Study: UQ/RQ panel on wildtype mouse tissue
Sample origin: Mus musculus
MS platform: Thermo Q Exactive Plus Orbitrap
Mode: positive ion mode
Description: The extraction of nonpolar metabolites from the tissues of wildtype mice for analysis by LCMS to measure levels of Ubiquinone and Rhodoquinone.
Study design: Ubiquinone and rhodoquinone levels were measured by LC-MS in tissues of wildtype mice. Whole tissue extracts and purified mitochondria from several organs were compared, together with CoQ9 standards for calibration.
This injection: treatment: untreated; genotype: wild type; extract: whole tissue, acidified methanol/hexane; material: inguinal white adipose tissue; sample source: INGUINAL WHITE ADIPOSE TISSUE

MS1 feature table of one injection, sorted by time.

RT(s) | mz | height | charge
521 | 687.5 | 1.2e4 | -
521 | 741.5 | 8.7e3 | -
521 | 880.8 | 1.4e4 | -
521 | 697.6 | 1.2e4 | 1
522 | 610.6 | 1.9e4 | -
522 | 681.5 | 2.8e4 | 1
522 | 638.6 | 2.0e4 | -
522 | 877.7 | 1.8e4 | -
522 | 662.7 | 8.9e3 | -
522 | 697.7 | 1.3e4 | -
522 | 817.6 | 1.2e4 | -
522 | 973.7 | 1.2e4 | -
522 | 695.5 | 8.7e3 | -
522 | 641.5 | 1.8e4 | -
522 | 611.6 | 1.2e4 | -
523 | 900.7 | 1.2e4 | -
523 | 639.6 | 1.1e4 | -
523 | 857.7 | 3.1e4 | -
523 | 642.5 | 1.8e4 | -
523 | 903.7 | 1.6e4 | -
523 | 771.6 | 1.4e4 | 1
523 | 696.6 | 2.5e4 | -
523 | 643.4 | 9.4e3 | -
523 | 610.6 | 2.7e4 | -
523 | 773.5 | 2.4e4 | -
523 | 877.7 | 2.2e4 | 1
523 | 601.5 | 2.0e4 | 1
523 | 851.7 | 1.1e4 | -
523 | 796.6 | 1.1e4 | -
523 | 714.7 | 1.0e4 | -
523 | 638.6 | 2.0e4 | -
523 | 657.5 | 1.8e4 | -
523 | 661.5 | 1.5e4 | -
523 | 730.6 | 1.2e4 | -
524 | 604.6 | 1.7e4 | -
524 | 829.6 | 1.3e4 | -
524 | 613.6 | 2.6e4 | -
524 | 757.6 | 1.8e4 | -
524 | 631.6 | 1.5e4 | -
524 | 957.7 | 1.5e4 | -
524 | 731.5 | 1.5e4 | -
524 | 817.6 | 1.5e4 | -
524 | 833.6 | 1.3e4 | 1
524 | 848.7 | 1.2e4 | -
524 | 699.4 | 9.6e3 | -
524 | 794.6 | 9.1e3 | -
524 | 815.6 | 1.5e4 | -
524 | 656.5 | 1.0e4 | -
524 | 714.7 | 9.2e3 | -
524 | 857.6 | 2.7e4 | -
524 | 877.7 | 1.9e4 | -
524 | 843.7 | 1.9e4 | 1
524 | 829.6 | 1.5e4 | -
524 | 698.8 | 1.1e4 | -
524 | 805.6 | 9.9e3 | -
524 | 696.7 | 2.5e4 | -
524 | 611.6 | 1.2e4 | -
525 | 628.5 | 2.1e4 | -
525 | 771.6 | 9.5e3 | -
525 | 773.6 | 1.9e4 | -
525 | 873.7 | 1.1e4 | -
525 | 719.5 | 1.0e4 | -
525 | 657.5 | 1.8e4 | -
525 | 878.7 | 1.2e4 | -
525 | 771.6 | 1.1e4 | -
525 | 646.8 | 1.1e4 | -
525 | 659.5 | 1.6e4 | -
525 | 888.7 | 1.5e4 | -
525 | 730.6 | 1.5e4 | -
525 | 731.5 | 1.4e4 | -
525 | 817.6 | 1.0e4 | -
526 | 779.6 | 1.1e4 | -
526 | 675.5 | 1.6e4 | -
526 | 843.7 | 1.6e4 | -
526 | 943.7 | 2.6e4 | -
526 | 657.5 | 1.9e4 | -
526 | 699.4 | 9.4e3 | -
526 | 852.7 | 8.9e3 | -
526 | 780.6 | 8.7e3 | -
526 | 757.6 | 1.6e4 | -
526 | 888.7 | 1.6e4 | -
526 | 804.6 | 1.1e4 | -
526 | 743.5 | 8.9e3 | -
526 | 830.6 | 1.4e4 | -
526 | 771.6 | 1.2e4 | -
526 | 656.5 | 1.1e4 | -
526 | 956.7 | 1.1e4 | -
526 | 966.7 | 1.1e4 | -
526 | 857.7 | 3.1e4 | -
526 | 696.7 | 2.8e4 | -
526 | 644.5 | 2.4e4 | -
526 | 773.6 | 2.3e4 | -
526 | 610.6 | 2.2e4 | -
526 | 659.5 | 1.5e4 | -
526 | 795.6 | 1.4e4 | -
526 | 817.6 | 1.1e4 | -
526 | 646.7 | 9.6e3 | -
526 | 628.5 | 2.2e4 | -
526 | 730.6 | 1.5e4 | -
526 | 703.5 | 9.7e3 | -
527 | 877.7 | 2.0e4 | 1
527 | 843.7 | 1.5e4 | 1
527 | 874.8 | 1.5e4 | -
527 | 610.6 | 2.0e4 | -
527 | 697.7 | 1.2e4 | -
527 | 643.5 | 9.7e3 | -
527 | 613.6 | 2.4e4 | -
527 | 689.5 | 1.2e4 | -
527 | 656.5 | 1.1e4 | -
527 | 968.7 | 1.0e4 | -
527 | 629.5 | 2.0e4 | -
527 | 829.6 | 1.3e4 | -
527 | 661.5 | 1.3e4 | -
527 | 639.6 | 9.6e3 | -
527 | 857.7 | 2.5e4 | -
527 | 960.7 | 8.7e3 | -
527 | 743.5 | 8.7e3 | -
528 | 757.6 | 1.9e4 | -
528 | 773.6 | 1.9e4 | -
528 | 774.6 | 1.7e4 | -
528 | 875.7 | 1.0e4 | -
528 | 628.5 | 2.4e4 | -
528 | 610.6 | 2.2e4 | 1
528 | 613.6 | 1.6e4 | -
528 | 646.8 | 9.4e3 | -
528 | 766.5 | 2.2e4 | -
528 | 656.5 | 9.0e3 | -
528 | 817.5 | 9.0e3 | -
528 | 659.5 | 1.6e4 | -
528 | 829.6 | 1.6e4 | -
529 | 642.5 | 1.6e4 | -
529 | 689.5 | 9.6e3 | -
529 | 852.7 | 8.6e3 | -
529 | 668.6 | 3.2e4 | -
529 | 773.6 | 1.8e4 | -
529 | 696.7 | 2.1e4 | -
529 | 659.5 | 1.3e4 | -
529 | 657.5 | 1.4e4 | -
529 | 878.7 | 1.3e4 | -
529 | 975.7 | 9.9e3 | -
529 | 668.6 | 2.8e4 | -
529 | 857.7 | 2.8e4 | -
529 | 610.6 | 2.3e4 | 1
529 | 771.6 | 1.4e4 | -
529 | 817.6 | 1.4e4 | -
529 | 829.6 | 1.3e4 | -
529 | 860.7 | 1.2e4 | -
529 | 795.6 | 1.2e4 | -
529 | 646.8 | 1.1e4 | -
529 | 743.5 | 1.0e4 | -
529 | 715.5 | 9.3e3 | -
529 | 774.6 | 1.8e4 | -
529 | 973.7 | 9.5e3 | -
530 | 730.6 | 1.5e4 | -
530 | 757.6 | 1.3e4 | -
530 | 875.7 | 9.4e3 | -
530 | 843.7 | 1.7e4 | -
530 | 661.5 | 1.0e4 | -
530 | 900.7 | 1.3e4 | -
531 | 638.6 | 1.7e4 | 1
531 | 874.8 | 1.3e4 | -
531 | 829.6 | 1.2e4 | -
531 | 659.5 | 1.2e4 | -
531 | 857.7 | 2.4e4 | -
531 | 628.5 | 2.1e4 | -
531 | 877.7 | 1.7e4 | -
531 | 685.5 | 3.9e4 | -
531 | 697.6 | 1.1e4 | -
531 | 668.6 | 3.1e4 | -
531 | 657.5 | 1.8e4 | -
531 | 630.8 | 1.8e4 | -
531 | 829.6 | 1.7e4 | -
531 | 702.5 | 1.6e4 | -
531 | 757.6 | 1.5e4 | -
531 | 646.7 | 1.1e4 | -
531 | 641.6 | 8.8e3 | -
531 | 659.5 | 1.1e4 | -
532 | 638.6 | 2.0e4 | 1
532 | 613.6 | 2.2e4 | -
532 | 610.6 | 2.2e4 | -
532 | 843.7 | 1.9e4 | -
532 | 601.5 | 1.7e4 | -
532 | 796.6 | 1.2e4 | -
532 | 662.7 | 9.8e3 | -
532 | 857.7 | 2.9e4 | -
532 | 966.7 | 1.0e4 | -
532 | 628.5 | 2.0e4 | -
532 | 757.6 | 1.9e4 | -
532 | 714.7 | 9.6e3 | -
532 | 773.6 | 2.2e4 | -
532 | 877.7 | 2.1e4 | -
532 | 646.8 | 1.6e4 | -
532 | 972.7 | 1.0e4 | -
532 | 968.7 | 9.6e3 | -
532 | 769.6 | 1.4e4 | -
533 | 873.7 | 1.1e4 | -
533 | 698.8 | 9.2e3 | -
533 | 657.5 | 1.5e4 | -
533 | 730.6 | 1.5e4 | -
533 | 822.6 | 1.1e4 | -
533 | 773.6 | 2.1e4 | -
533 | 659.5 | 1.3e4 | -
533 | 878.7 | 1.2e4 | -
533 | 725.5 | 1.2e4 | -
533 | 668.6 | 2.9e4 | -
533 | 646.8 | 1.2e4 | -
533 | 696.7 | 2.4e4 | -
533 | 610.6 | 2.4e4 | -
533 | 613.6 | 2.3e4 | 1
533 | 661.5 | 1.3e4 | -
533 | 703.5 | 9.7e3 | -
533 | 662.7 | 9.0e3 | -
534 | 668.6 | 2.7e4 | -
534 | 879.7 | 2.1e4 | -
534 | 743.5 | 1.2e4 | -
534 | 833.4 | 1.1e4 | -
534 | 656.5 | 1.1e4 | -
534 | 628.5 | 2.3e4 | -
534 | 888.7 | 1.7e4 | -
534 | 682.8 | 8.8e3 | -
534 | 973.7 | 9.3e3 | -
534 | 857.7 | 2.9e4 | 1
534 | 757.6 | 2.3e4 | -
534 | 629.5 | 2.1e4 | -
534 | 843.7 | 2.0e4 | 1
534 | 601.5 | 1.9e4 | 1
534 | 877.7 | 1.8e4 | -
534 | 888.8 | 1.7e4 | -
534 | 646.8 | 1.5e4 | -
534 | 873.7 | 1.1e4 | -
534 | 796.6 | 9.6e3 | -
534 | 960.7 | 9.5e3 | -
534 | 801.6 | 3.2e4 | -
534 | 943.7 | 3.1e4 | -
534 | 811.6 | 3.0e4 | -
534 | 903.7 | 2.6e4 | -
534 | 825.6 | 2.2e4 | -
534 | 840.7 | 2.2e4 | -
534 | 658.5 | 2.1e4 | 1
534 | 657.5 | 1.9e4 | -
534 | 632.6 | 1.8e4 | 1
534 | 791.6 | 1.8e4 | -
534 | 900.8 | 1.5e4 | -
534 | 771.6 | 1.5e4 | -
534 | 769.6 | 1.5e4 | -
534 | 817.6 | 1.4e4 | -
534 | 815.6 | 1.4e4 | -
534 | 833.6 | 1.3e4 | 1
534 | 970.7 | 1.2e4 | -
534 | 689.5 | 1.2e4 | -
534 | 631.6 | 1.2e4 | -
534 | 824.6 | 1.1e4 | -
534 | 699.5 | 1.1e4 | -
534 | 714.7 | 9.4e3 | -
534 | 610.6 | 2.1e4 | 1
534 | 874.8 | 1.6e4 | -
534 | 880.8 | 1.3e4 | -
534 | 743.5 | 1.2e4 | -
534 | 852.7 | 9.1e3 | -
535 | 665.5 | 3.3e4 | -
535 | 766.5 | 2.1e4 | -
535 | 649.4 | 2.6e4 | -
535 | 757.6 | 1.3e4 | -
535 | 657.5 | 1.6e4 | -
535 | 743.5 | 1.3e4 | -
535 | 805.6 | 9.3e3 | 1
535 | 668.6 | 3.1e4 | -
535 | 638.6 | 1.9e4 | -
535 | 851.7 | 1.1e4 | -
535 | 601.5 | 1.6e4 | -
535 | 878.7 | 1.3e4 | -
535 | 807.6 | 9.9e3 | -
536 | 773.6 | 1.9e4 | -
536 | 724.5 | 9.9e3 | -
536 | 610.6 | 2.2e4 | -
536 | 934.9 | 1.5e4 | -
536 | 888.7 | 1.4e4 | -
536 | 943.7 | 2.7e4 | -
536 | 757.6 | 1.8e4 | -
536 | 843.7 | 1.7e4 | -
536 | 617.5 | 1.4e4 | -
536 | 661.5 | 1.3e4 | -
536 | 719.5 | 9.6e3 | -
536 | 877.7 | 1.9e4 | -
536 | 659.5 | 1.4e4 | -
536 | 714.7 | 8.7e3 | -
536 | 696.7 | 2.1e4 | -
536 | 627.5 | 1.0e4 | -
536 | 639.6 | 9.0e3 | -
536 | 659.5 | 1.5e4 | -
536 | 730.6 | 1.3e4 | -
537 | 610.6 | 2.7e4 | -
537 | 656.5 | 1.2e4 | -
537 | 873.7 | 1.1e4 | -
537 | 697.6 | 9.9e3 | -
537 | 765.5 | 9.1e3 | -
537 | 628.5 | 2.0e4 | -
537 | 771.6 | 1.2e4 | -
537 | 604.6 | 2.5e4 | -
537 | 843.7 | 1.9e4 | -
537 | 757.6 | 1.9e4 | -
537 | 657.5 | 1.9e4 | -
537 | 903.7 | 1.7e4 | 1
537 | 646.7 | 1.3e4 | -
537 | 794.6 | 1.2e4 | -
537 | 862.8 | 1.1e4 | -
537 | 816.6 | 1.0e4 | -
537 | 662.7 | 9.6e3 | -
538 | 610.6 | 2.3e4 | -
538 | 661.5 | 1.6e4 | -
538 | 657.5 | 1.9e4 | -
538 | 604.6 | 1.6e4 | -
538 | 900.7 | 1.2e4 | -
538 | 675.5 | 1.8e4 | -
538 | 773.6 | 1.8e4 | -
538 | 857.7 | 2.8e4 | -
538 | 641.4 | 2.6e4 | 1
538 | 787.6 | 2.4e4 | -
538 | 638.6 | 1.9e4 | -
538 | 829.6 | 1.3e4 | -
538 | 780.6 | 9.8e3 | -
538 | 805.6 | 9.3e3 | -
538 | 686.4 | 2.5e4 | -
538 | 610.6 | 2.2e4 | 1
538 | 802.6 | 1.7e4 | -
538 | 601.5 | 1.7e4 | -
538 | 757.6 | 1.6e4 | -
538 | 704.5 | 1.3e4 | -
538 | 715.5 | 1.3e4 | -
538 | 656.5 | 1.3e4 | -
538 | 771.6 | 1.3e4 | -
538 | 641.4 | 3.5e4 | 1
538 | 877.7 | 1.9e4 | -
538 | 888.7 | 1.4e4 | -
538 | 743.5 | 1.1e4 | -
538 | 818.6 | 1.0e4 | -
538 | 682.8 | 1.0e4 | -
539 | 852.7 | 9.4e3 | -
539 | 672.5 | 1.9e4 | -
539 | 698.7 | 8.7e3 | -
539 | 730.6 | 1.4e4 | -
539 | 697.6 | 1.2e4 | -
539 | 646.8 | 1.1e4 | -
539 | 843.7 | 1.6e4 | -
539 | 757.6 | 1.4e4 | -
539 | 789.9 | 9.8e3 | -
539 | 638.6 | 2.0e4 | -
539 | 903.7 | 1.5e4 | -
540 | 668.6 | 2.5e4 | -
540 | 628.5 | 2.1e4 | -
540 | 773.5 | 1.7e4 | -
540 | 874.8 | 1.3e4 | -
540 | 639.6 | 9.4e3 | -
540 | 824.6 | 8.8e3 | -
540 | 857.7 | 3.0e4 | -
540 | 877.7 | 1.7e4 | -
540 | 888.7 | 1.7e4 | -
540 | 815.6 | 1.5e4 | -
540 | 729.5 | 1.1e4 | -
540 | 718.5 | 8.7e3 | -
540 | 743.5 | 8.7e3 | -
540 | 731.5 | 1.5e4 | -
540 | 758.6 | 1.2e4 | -
540 | 833.6 | 1.1e4 | 1
540 | 684.4 | 9.4e3 | -
540 | 699.5 | 8.7e3 | -
540 | 773.6 | 2.0e4 | -
540 | 657.5 | 1.9e4 | -
540 | 769.6 | 1.7e4 | -
540 | 757.6 | 1.5e4 | -
540 | 633.4 | 1.3e4 | -
540 | 689.5 | 1.2e4 | -
540 | 646.7 | 1.2e4 | -
540 | 700.5 | 1.1e4 | -
540 | 661.5 | 1.1e4 | -
540 | 606.4 | 1.1e4 | -
540 | 873.7 | 1.0e4 | -
540 | 728.5 | 9.9e3 | -
540 | 610.6 | 2.7e4 | -
540 | 943.7 | 2.6e4 | -
540 | 787.6 | 2.5e4 | -
540 | 604.6 | 2.2e4 | -
540 | 628.5 | 2.1e4 | -
540 | 601.5 | 2.1e4 | -
540 | 696.6 | 1.9e4 | -
540 | 843.7 | 1.6e4 | -
540 | 829.6 | 1.5e4 | -
540 | 771.6 | 1.4e4 | -
540 | 643.4 | 1.2e4 | -
540 | 639.6 | 1.0e4 | -
540 | 714.7 | 9.6e3 | -
540 | 878.7 | 1.3e4 | -
540 | 743.5 | 9.1e3 | -
541 | 973.7 | 1.1e4 | -
541 | 641.4 | 1.7e4 | -
541 | 844.7 | 1.2e4 | -
541 | 852.7 | 9.1e3 | -
541 | 857.7 | 2.2e4 | -
541 | 817.6 | 1.1e4 | 1
541 | 662.7 | 1.0e4 | -
